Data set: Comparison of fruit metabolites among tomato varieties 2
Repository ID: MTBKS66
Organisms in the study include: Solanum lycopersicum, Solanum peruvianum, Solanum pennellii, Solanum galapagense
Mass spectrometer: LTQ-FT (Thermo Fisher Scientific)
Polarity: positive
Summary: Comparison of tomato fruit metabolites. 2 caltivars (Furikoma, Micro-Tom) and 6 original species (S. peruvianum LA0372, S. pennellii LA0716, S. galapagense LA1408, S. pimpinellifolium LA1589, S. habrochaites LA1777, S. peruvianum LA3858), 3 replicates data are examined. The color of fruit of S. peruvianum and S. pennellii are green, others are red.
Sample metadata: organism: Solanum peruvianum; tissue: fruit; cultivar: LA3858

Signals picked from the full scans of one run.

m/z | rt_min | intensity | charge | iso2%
524.372 | 38.85 | 4.0e4 | 1 | -
266.233 | 38.85 | 3.4e4 | - | -
609.241 | 38.85 | 6.1e3 | - | -
341.250 | 38.85 | 5.7e3 | - | -
609.311 | 38.85 | 4.9e3 | - | -
540.604 | 38.88 | 1.9e4 | - | -
382.030 | 38.88 | 1.5e4 | - | -
541.616 | 38.88 | 1.3e4 | - | -
1118.687 | 38.88 | 9.2e3 | - | -
810.952 | 38.88 | 5.6e3 | - | -
381.036 | 38.91 | 2.4e4 | - | -
545.945 | 38.91 | 1.0e4 | - | -
811.919 | 38.94 | 3.6e4 | - | -
810.397 | 38.94 | 2.3e4 | 1 | -
378.167 | 38.94 | 5.9e3 | - | -
785.591 | 38.97 | 6.9e3 | - | -
818.414 | 39.00 | 1.6e4 | - | -
611.277 | 39.00 | 7.7e3 | - | -
142.097 | 39.04 | 2.0e4 | - | -
311.995 | 39.04 | 6.8e3 | - | -
756.574 | 39.04 | 6.5e3 | - | -
810.936 | 39.07 | 1.2e4 | - | -
249.206 | 39.10 | 2.9e4 | - | -
810.899 | 39.13 | 2.2e4 | - | -
470.358 | 39.13 | 1.7e4 | - | -
1120.730 | 39.13 | 1.4e4 | - | -
266.233 | 39.17 | 3.4e4 | - | -
540.621 | 39.20 | 9.2e3 | - | -
271.188 | 39.20 | 8.6e3 | - | -
433.259 | 39.23 | 1.3e4 | - | -
309.206 | 39.23 | 1.1e4 | - | -
758.507 | 39.23 | 6.2e3 | - | -
142.098 | 39.26 | 1.8e4 | - | -
756.538 | 39.26 | 7.2e3 | - | -
1102.665 | 39.26 | 6.6e3 | - | -
609.242 | 39.26 | 4.9e3 | - | -
236.186 | 39.26 | 4.1e3 | - | -
381.036 | 39.30 | 2.3e4 | - | -
308.001 | 39.30 | 2.1e4 | - | -
610.211 | 39.30 | 6.2e3 | - | -
